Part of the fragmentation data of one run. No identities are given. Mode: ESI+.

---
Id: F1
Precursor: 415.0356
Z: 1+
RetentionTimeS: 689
mz: [397.2928, 396.3276, 326.9529, 359.2047, 275.0903, 347.1376, 291.1163, 345.1825, 358.2546, 379.3533, 355.1475, 327.9640, 290.1314, 399.1330, 331.2050, 357.1544, 387.2943, 369.2772, 289.1587, 398.2629, 383.2214, 287.2715, 203.1801, 288.2254]
intensity: [100, 94, 78, 74, 42, 21, 20, 14, 12, 10, 10, 7, 7, 7, 6, 5, 5, 5, 4, 4, 4, 3, 3, 3]

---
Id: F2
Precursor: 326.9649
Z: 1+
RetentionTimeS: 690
mz: [309.2391, 271.1907, 308.3123, 285.1461, 253.2354, 298.9138, 229.2119, 295.1487, 189.1025, 317.0752, 296.2928, 290.1984, 270.2294, 310.2762, 256.9272, 284.1331, 203.2049, 259.2463, 318.0987, 159.1971, 240.0414, 233.0956, 281.2296, 263.0244, 81.0996, 314.1047, 147.1937, 150.9971]
intensity: [100, 31, 20, 20, 18, 14, 11, 10, 9, 8, 7, 7, 6, 6, 6, 5, 5, 5, 5, 5, 5, 4, 4, 4, 3, 3, 3, 3]

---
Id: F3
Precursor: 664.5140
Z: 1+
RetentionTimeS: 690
mz: [646.6555, 608.4401, 645.9879, 647.5225, 565.6114, 551.4788, 596.4091, 607.3949, 628.5917, 552.4636, 410.3031, 629.6588, 632.6134, 346.2929, 564.5315, 618.8245, 606.4547, 579.5684, 550.5806, 409.3385, 448.4582, 636.5434, 547.5000]
intensity: [100, 75, 30, 18, 16, 13, 13, 12, 10, 8, 7, 6, 6, 6, 6, 6, 5, 5, 5, 5, 4, 4, 4]

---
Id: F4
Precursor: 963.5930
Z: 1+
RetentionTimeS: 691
mz: [892.5652, 513.2818, 935.6493, 945.6312, 761.4948, 874.6052, 614.4937, 779.5532, 632.4949, 424.1783, 311.1077, 451.4023, 283.1253, 495.3379, 469.3986, 816.6742]
intensity: [100, 90, 45, 38, 31, 26, 24, 23, 16, 16, 14, 10, 8, 6, 6, 4]

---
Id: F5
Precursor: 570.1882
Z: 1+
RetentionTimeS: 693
mz: [521.1663, 373.1718, 552.5153, 520.3204, 371.1275, 372.1592, 551.5189]
intensity: [100, 26, 13, 11, 10, 7, 4]

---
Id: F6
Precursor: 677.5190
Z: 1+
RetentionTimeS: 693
mz: [578.4424, 564.4221, 231.1107, 546.4162, 344.2579, 659.5363, 560.4256, 447.3739, 649.4937, 245.1782, 358.2683, 227.1249, 677.5148, 465.3377, 619.4327, 433.3251]
intensity: [100, 91, 18, 15, 14, 14, 14, 14, 6, 5, 4, 4, 4, 3, 3, 3]

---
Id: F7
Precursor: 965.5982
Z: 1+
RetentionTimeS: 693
mz: [894.6147, 514.3354, 937.6443, 947.6688, 513.3258, 893.7849, 515.3084, 876.6111, 763.5353, 615.4497, 781.5269, 762.6125, 616.4794, 946.6832, 936.7767, 311.1134, 780.5517, 425.2514, 424.2484, 633.4690, 875.6833, 634.4407, 614.4492, 312.1301, 452.3538, 283.1103, 892.9096, 451.3391]
intensity: [100, 67, 52, 52, 48, 38, 36, 31, 27, 21, 21, 20, 16, 12, 12, 12, 12, 11, 11, 11, 10, 9, 8, 8, 7, 7, 6, 6]

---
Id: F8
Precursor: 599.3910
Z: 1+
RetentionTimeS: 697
mz: [581.4614, 531.3351, 387.1895, 315.1123, 455.2438, 275.1522, 331.1341, 391.1832, 399.1532, 371.2076, 475.2557, 463.1782, 359.2078, 580.5196, 297.0894, 523.3608, 530.4651, 291.1105, 563.4987, 219.0269, 582.4454, 457.3400, 329.1089, 431.2577, 437.3566, 515.3398, 513.3240, 333.1501]
intensity: [100, 92, 76, 68, 54, 43, 35, 35, 31, 29, 28, 25, 22, 17, 14, 14, 12, 12, 11, 11, 10, 10, 9, 8, 8, 7, 7, 7]

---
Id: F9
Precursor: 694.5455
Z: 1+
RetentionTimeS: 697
mz: [676.5920, 677.4497, 636.4931, 675.9541, 658.6650, 626.3828, 659.6698, 666.5159, 525.3799, 638.4874, 548.4333, 524.3959, 662.6347, 648.6235, 634.5299, 650.4603, 570.3412]
intensity: [100, 20, 13, 12, 12, 8, 7, 6, 5, 4, 3, 3, 3, 3, 3, 3, 3]

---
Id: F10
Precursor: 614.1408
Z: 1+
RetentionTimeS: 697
mz: [579.0705, 596.5071, 597.1480, 595.5482, 451.4052, 505.0681, 577.6609, 405.4674, 586.4481, 368.4051]
intensity: [100, 63, 43, 35, 7, 7, 5, 4, 4, 3]

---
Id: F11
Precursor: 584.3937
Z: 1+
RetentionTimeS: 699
mz: [499.1461, 566.4827, 567.3710, 411.2383, 565.5028, 461.3197, 479.3075, 516.3632, 393.2506, 549.4039, 548.5532, 435.3282, 417.3386, 379.2537, 243.1194, 515.4464, 481.4450, 343.2579, 367.2488, 380.1720, 497.5435, 443.3746, 433.3159, 547.4611, 365.3207, 460.2672, 415.3967, 135.0356]
intensity: [100, 95, 88, 58, 41, 39, 31, 24, 23, 17, 13, 11, 11, 11, 10, 10, 9, 8, 7, 7, 7, 6, 6, 6, 5, 5, 5, 5]

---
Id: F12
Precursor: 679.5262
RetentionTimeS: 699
mz: [679.5339, 449.3634, 421.3689, 448.3612, 420.3654, 419.3619, 447.3568, 623.3907, 567.3254, 231.1700, 435.3570, 467.3710, 661.4329, 114.1273, 128.1428, 549.3130, 135.1174, 123.1165, 186.1675, 232.1745, 677.9135, 424.3420]
intensity: [100, 20, 14, 13, 13, 5, 5, 4, 2, 1, 1, 1, 1, 1, 1, 1, 1, 1, 1, 1, 1, 1]

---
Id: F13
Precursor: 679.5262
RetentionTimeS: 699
mz: [566.4882, 580.5001, 661.5828, 565.5330, 548.4886, 579.5005, 623.4477, 660.8215, 547.4926, 448.3888, 562.5055, 449.3763, 662.5058, 564.5671, 561.4804, 578.5686, 643.5194, 651.6195, 611.3917, 231.1889, 447.4276, 647.4463, 345.3266, 546.5867, 232.1602]
intensity: [100, 62, 45, 41, 20, 19, 16, 15, 13, 12, 11, 9, 8, 8, 7, 6, 6, 5, 5, 4, 4, 3, 3, 3, 3]

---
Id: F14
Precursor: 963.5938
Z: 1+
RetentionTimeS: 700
mz: [513.2754, 892.5490, 935.6315, 945.6277, 874.5995, 761.6050, 614.4186, 779.4415, 632.3840, 424.2381, 311.0996, 451.3532, 283.1187, 469.4602, 495.2817, 816.5925, 834.5408, 918.6221, 760.7827]
intensity: [100, 100, 46, 39, 30, 28, 27, 26, 18, 15, 13, 12, 8, 6, 5, 5, 4, 3, 3]

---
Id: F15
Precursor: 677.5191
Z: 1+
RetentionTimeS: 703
mz: [564.4407, 578.4522, 231.1510, 546.4551, 344.2759, 447.3354, 659.5830, 560.5984, 649.6091]
intensity: [100, 50, 16, 14, 13, 12, 6, 6, 5]

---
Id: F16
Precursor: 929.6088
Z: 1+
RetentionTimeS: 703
mz: [858.5983, 479.2942, 901.6348, 911.6310, 727.4923, 745.4836, 840.6248, 614.4497, 632.4423, 390.2631, 277.1016, 451.3879, 816.5743, 249.1521, 469.4133, 461.2614]
intensity: [100, 70, 38, 33, 28, 28, 20, 18, 13, 9, 8, 8, 6, 4, 4, 3]

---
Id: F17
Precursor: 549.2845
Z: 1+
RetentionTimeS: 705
mz: [481.3307, 531.4178, 480.4210, 479.3512, 425.2605, 413.2168, 530.5094, 493.3919, 357.2986, 463.3383, 461.2946, 465.4759, 424.3427]
intensity: [100, 27, 25, 9, 8, 6, 5, 4, 4, 4, 3, 3, 3]

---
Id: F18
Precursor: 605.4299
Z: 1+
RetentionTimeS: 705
mz: [547.3625, 587.4675, 588.4155, 586.4875, 569.5369, 549.3066, 537.4413, 545.6951]
intensity: [100, 47, 9, 6, 6, 4, 4, 3]

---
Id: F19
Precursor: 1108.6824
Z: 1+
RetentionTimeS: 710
mz: [717.3218, 1090.6765, 646.2327, 789.5496, 545.2397, 699.3948]
intensity: [100, 77, 7, 5, 5, 4]

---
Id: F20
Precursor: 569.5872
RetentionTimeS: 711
mz: [551.4220, 501.3174, 285.2678, 284.2685, 286.2844, 483.3777, 445.3766, 533.5061, 513.3002, 552.4853, 499.3623, 427.3893, 481.3643, 365.2296, 433.2911, 377.1456, 537.4337, 443.4091, 541.5377, 375.1808, 465.4057, 349.2319, 347.2348, 357.2610, 325.3696]
intensity: [100, 83, 64, 36, 32, 17, 14, 13, 10, 10, 8, 6, 6, 5, 5, 4, 4, 4, 4, 4, 4, 4, 3, 3, 3]

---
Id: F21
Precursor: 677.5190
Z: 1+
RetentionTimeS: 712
mz: [564.4248, 546.4419, 578.3953, 231.1251, 659.5718, 344.2280, 447.3376, 649.5618, 213.0834]
intensity: [100, 21, 17, 16, 15, 13, 12, 4, 3]

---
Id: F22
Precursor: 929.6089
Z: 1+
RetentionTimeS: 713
mz: [858.6635, 479.3120, 911.6991, 901.6890, 727.5174, 745.5789, 840.6646, 614.4722, 632.5931, 390.1972, 277.1045, 451.3979, 857.7856, 910.9954, 816.4974, 893.7311, 249.1991, 861.6177, 227.1498, 469.4554, 461.2998, 912.6926, 840.0480, 653.5880, 884.6661]
intensity: [100, 79, 57, 47, 31, 26, 25, 23, 13, 11, 9, 8, 7, 6, 6, 5, 5, 5, 5, 4, 4, 4, 4, 4, 4]

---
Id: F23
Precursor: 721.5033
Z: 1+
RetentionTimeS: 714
mz: [703.5543, 653.3007, 702.7410, 685.5339, 619.3975, 665.3790, 581.2053, 663.4151, 637.3645, 597.2711, 704.6759, 661.5517, 675.6427, 635.4453, 569.3766]
intensity: [100, 30, 20, 14, 13, 11, 8, 6, 6, 5, 5, 4, 4, 4, 3]

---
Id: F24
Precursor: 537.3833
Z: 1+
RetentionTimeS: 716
mz: [344.1931, 345.1959, 413.2587, 537.3842, 343.1911, 412.2553, 278.1460, 469.3215, 342.2137, 277.1434, 279.1490, 401.2581, 286.1512, 395.2480, 468.3160, 400.2579, 222.0844, 519.3730, 341.2103, 467.3479, 399.2430, 221.0800, 394.2440, 287.1539, 347.2116, 398.2401, 346.2090, 332.1945]
intensity: [100, 93, 41, 33, 29, 25, 24, 19, 15, 12, 12, 10, 8, 8, 7, 7, 6, 6, 6, 6, 6, 6, 6, 5, 4, 4, 4, 4]

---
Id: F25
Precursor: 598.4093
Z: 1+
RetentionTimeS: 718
mz: [513.3000, 581.4514, 580.6461, 411.2701, 461.3196, 393.2400, 479.3559, 579.6815, 435.4428, 447.2851, 563.4548, 495.3736, 417.4048, 537.4600, 443.4089]
intensity: [100, 54, 42, 26, 17, 15, 13, 8, 6, 5, 5, 4, 4, 4, 4]

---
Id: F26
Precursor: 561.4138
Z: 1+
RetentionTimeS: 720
mz: [177.0037, 543.4566, 145.0093, 493.3148, 542.5297]
intensity: [100, 22, 13, 4, 3]

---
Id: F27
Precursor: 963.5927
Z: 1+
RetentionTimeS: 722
mz: [513.3510, 892.6079, 935.6728, 761.5201, 874.5987, 779.5251, 614.4742, 945.7021, 632.4494, 424.2882, 311.1345, 451.4097, 283.1214, 469.4189, 495.3315, 512.6851, 918.7552, 816.7037, 800.7068, 850.7386, 834.6385, 945.0181]
intensity: [100, 86, 62, 33, 31, 29, 27, 24, 21, 20, 18, 12, 10, 8, 7, 7, 5, 5, 4, 4, 4, 3]

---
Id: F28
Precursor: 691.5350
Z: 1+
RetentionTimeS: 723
mz: [578.4200, 560.4231, 245.1431, 358.2286, 447.3667, 673.5469, 663.5186]
intensity: [100, 14, 13, 9, 8, 4, 4]

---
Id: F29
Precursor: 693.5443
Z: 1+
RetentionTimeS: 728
mz: [693.5419, 580.4796, 579.5545, 675.5763, 561.5014, 562.4865, 674.6861, 578.7219, 448.4015, 449.4107, 665.5466, 560.5776, 447.3041, 657.6301, 245.1513, 246.2350, 581.1917, 552.5811]
intensity: [100, 49, 23, 21, 9, 9, 6, 5, 4, 4, 3, 3, 2, 2, 2, 2, 2, 1]

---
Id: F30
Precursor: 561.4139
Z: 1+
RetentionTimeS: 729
mz: [176.9994, 543.4367, 144.9524, 493.1953, 542.5822, 499.4820]
intensity: [100, 27, 11, 5, 3, 3]

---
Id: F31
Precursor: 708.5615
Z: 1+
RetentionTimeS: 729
mz: [690.5046, 663.3919, 691.4894, 640.3879, 672.5411, 673.5898, 652.1537, 650.5951, 639.4073, 606.4653, 346.2367]
intensity: [100, 37, 25, 11, 8, 6, 5, 4, 4, 4, 3]

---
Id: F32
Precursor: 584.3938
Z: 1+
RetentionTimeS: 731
mz: [567.3896, 499.3327, 566.6149, 411.2254, 461.3114, 393.2050, 479.3190, 565.4886, 549.3788, 343.1864, 443.2754, 498.4981, 417.3322, 481.3537, 431.2971, 523.3354, 435.3305, 516.3411, 135.0579, 433.3722, 332.2288, 367.3438, 548.6229, 349.3189, 277.1396, 379.2151]
intensity: [100, 75, 51, 47, 36, 31, 30, 16, 16, 12, 11, 10, 10, 10, 9, 8, 6, 6, 6, 5, 5, 5, 5, 4, 3, 3]

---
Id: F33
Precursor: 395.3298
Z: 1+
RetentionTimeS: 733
mz: [395.3354, 377.3192, 311.2362, 159.1164, 145.1009, 147.1165, 293.2256, 133.1009, 109.1008, 269.1895, 269.2254, 173.1319, 213.1633, 161.1322, 95.0850, 251.1786, 123.1164, 241.1948, 307.2414, 199.1477, 325.2516, 255.2101, 97.1007, 111.1165, 125.1321, 135.1165, 107.0850, 149.1320]
intensity: [100, 17, 10, 8, 6, 6, 5, 4, 4, 3, 3, 3, 3, 3, 3, 3, 3, 3, 3, 3, 3, 2, 2, 2, 2, 2, 2, 2]

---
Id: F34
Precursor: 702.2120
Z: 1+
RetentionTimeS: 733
mz: [683.6464, 684.6591, 665.6796, 666.8862, 445.1187, 429.0974, 371.0712, 355.0674, 223.0231, 297.0357, 519.2065, 685.6244, 561.6600, 281.1162]
intensity: [100, 60, 55, 51, 35, 23, 18, 11, 7, 6, 4, 4, 3, 3]

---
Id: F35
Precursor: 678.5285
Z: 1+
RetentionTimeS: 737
mz: [660.5585, 661.5328, 579.4438, 659.6349, 565.4764, 642.4511, 371.3047, 578.5549, 424.3522, 646.5504, 564.4349, 620.4800, 372.3219, 650.6114, 610.4902, 561.5149, 462.4807]
intensity: [100, 34, 30, 13, 13, 12, 11, 9, 6, 6, 5, 5, 4, 4, 4, 4, 4]

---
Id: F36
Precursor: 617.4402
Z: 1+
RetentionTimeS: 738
mz: [176.9702, 599.4739, 144.9507, 251.0456, 543.4936]
intensity: [100, 15, 12, 5, 4]

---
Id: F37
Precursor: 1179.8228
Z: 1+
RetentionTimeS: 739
mz: [1179.8104, 1161.8091, 1147.8889, 1103.9224, 1136.0896, 1143.8484, 1122.0483, 1162.8995, 1119.8502, 1093.7747, 1110.5240, 1085.6882, 515.3820, 635.2237, 1149.3938, 942.3555, 901.8165, 1117.6821, 861.7487, 975.9694, 1111.9302, 660.6213, 935.7968, 732.6867, 639.6091, 1032.9630, 1163.8716, 779.6127]
intensity: [100, 58, 12, 10, 9, 9, 9, 7, 6, 6, 6, 6, 5, 5, 4, 4, 4, 4, 4, 4, 4, 3, 3, 3, 3, 3, 3, 3]

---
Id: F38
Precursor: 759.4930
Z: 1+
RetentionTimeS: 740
mz: [485.2821, 257.1824, 741.6056, 553.2814, 349.2611, 740.7739, 701.6530, 567.3546, 275.1644, 623.5619, 683.6883, 723.5867, 210.9469, 665.6584]
intensity: [100, 28, 28, 25, 15, 11, 10, 6, 5, 5, 5, 5, 4, 4]

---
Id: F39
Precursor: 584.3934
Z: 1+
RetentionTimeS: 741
mz: [566.5044, 567.4004, 499.3647, 516.3865, 565.5113, 411.2579, 461.3162, 498.6077, 479.2884, 393.2566, 549.4127, 515.3758, 548.4847, 481.3817, 332.2461, 417.4025, 343.3011, 460.3851, 443.3010, 482.4274, 448.2754, 528.3937, 497.4473, 514.3501, 500.3463, 364.2209, 523.4955, 541.4479]
intensity: [100, 56, 32, 28, 28, 19, 17, 17, 13, 13, 10, 9, 9, 7, 6, 6, 6, 6, 5, 5, 4, 4, 4, 4, 4, 4, 3, 3]

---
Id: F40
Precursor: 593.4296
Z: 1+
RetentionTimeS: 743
mz: [535.3315, 575.4875, 574.7659, 525.3452, 557.4305, 533.3790, 537.2560, 576.6014, 547.4561, 467.3065]
intensity: [100, 58, 15, 10, 8, 4, 4, 3, 3, 3]

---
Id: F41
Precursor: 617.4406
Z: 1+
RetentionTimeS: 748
mz: [176.9968, 599.4695, 549.4805, 144.9951, 581.5728, 251.0618, 543.4750, 493.3078, 561.3541, 423.3334, 531.3861, 481.3758]
intensity: [100, 62, 16, 14, 7, 6, 5, 4, 4, 4, 3, 3]

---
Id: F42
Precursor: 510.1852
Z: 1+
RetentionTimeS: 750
mz: [461.1137, 236.9871, 239.0076, 460.3322, 238.0048]
intensity: [100, 12, 12, 7, 6]

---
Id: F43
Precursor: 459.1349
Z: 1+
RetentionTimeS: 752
mz: [237.0788, 163.0603, 221.0841, 355.0694, 281.0505, 149.0446, 266.9988]
intensity: [100, 20, 12, 10, 6, 3, 3]

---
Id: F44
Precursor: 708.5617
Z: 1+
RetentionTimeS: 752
mz: [690.5984, 689.6107, 691.5712, 672.6017, 640.4129, 650.5028, 663.6013, 673.5316, 648.5629, 680.7308, 567.5031, 652.4258]
intensity: [100, 17, 15, 12, 9, 7, 4, 4, 3, 3, 3, 3]

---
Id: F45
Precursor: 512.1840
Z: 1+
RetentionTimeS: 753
mz: [239.0753, 237.0788, 238.0793, 240.0762, 241.0715, 212.2369, 308.1572, 313.0945]
intensity: [100, 44, 27, 25, 24, 4, 4, 3]

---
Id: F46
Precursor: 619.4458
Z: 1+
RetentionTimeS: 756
mz: [176.9642, 177.9633, 601.4839, 178.9716, 251.0310, 144.9608, 251.9990, 145.9453, 545.4935, 563.3563, 253.0301, 551.3728, 343.1463, 495.3844, 600.6094, 424.4128]
intensity: [100, 66, 35, 19, 19, 14, 12, 7, 7, 6, 6, 5, 5, 5, 4, 4]

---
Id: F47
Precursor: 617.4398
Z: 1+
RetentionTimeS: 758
mz: [176.9845, 144.9748, 251.0327, 599.4247, 543.4383]
intensity: [100, 13, 9, 4, 4]

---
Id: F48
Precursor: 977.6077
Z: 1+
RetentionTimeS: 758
mz: [906.5510, 513.2497, 959.5775, 949.6252, 582.3033, 775.4639, 888.5291, 628.4232, 793.4854, 424.1866, 646.3913, 311.0725, 892.4734, 465.3442, 283.1714, 527.2698, 495.2693, 483.3503, 932.6080, 944.8380, 830.5482, 960.7161, 779.4487, 667.5974, 941.6925, 945.7498, 848.5710, 564.2445]
intensity: [100, 95, 60, 53, 35, 34, 29, 28, 26, 18, 18, 17, 13, 10, 8, 8, 8, 6, 5, 5, 4, 4, 4, 4, 3, 3, 3, 3]

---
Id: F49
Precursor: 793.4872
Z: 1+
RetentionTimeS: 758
mz: [617.5230, 177.0047, 775.6606, 311.0721, 719.5494, 353.0679, 669.5700, 757.6685, 659.4622, 733.6208, 774.9549, 427.1787, 599.5242, 725.6140, 701.6426, 677.4851, 761.6331, 349.1429, 737.4750, 409.2184, 776.6187, 765.6449, 631.5701, 285.0819, 735.6916]
intensity: [100, 86, 79, 31, 14, 13, 12, 10, 8, 8, 7, 6, 6, 5, 5, 5, 5, 4, 4, 4, 3, 3, 3, 3, 3]

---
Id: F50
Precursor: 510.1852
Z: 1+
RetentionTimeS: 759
mz: [237.0788, 239.0756, 238.0794, 313.0942]
intensity: [100, 73, 32, 4]

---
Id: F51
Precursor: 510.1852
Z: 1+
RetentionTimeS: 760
mz: [461.1273, 238.9972, 237.0110, 460.3535, 238.0198]
intensity: [100, 15, 11, 7, 4]

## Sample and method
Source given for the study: soil microbial community
Instrument: LTQ Orbitrap Velos Pro
Sample: material: arid grassland soil; time: 180 min after wet-up; method: LC-MS/MS positive mode, reversed-phase lipidomics; treatment: rewetting with water to 19% gravimetric water
Study: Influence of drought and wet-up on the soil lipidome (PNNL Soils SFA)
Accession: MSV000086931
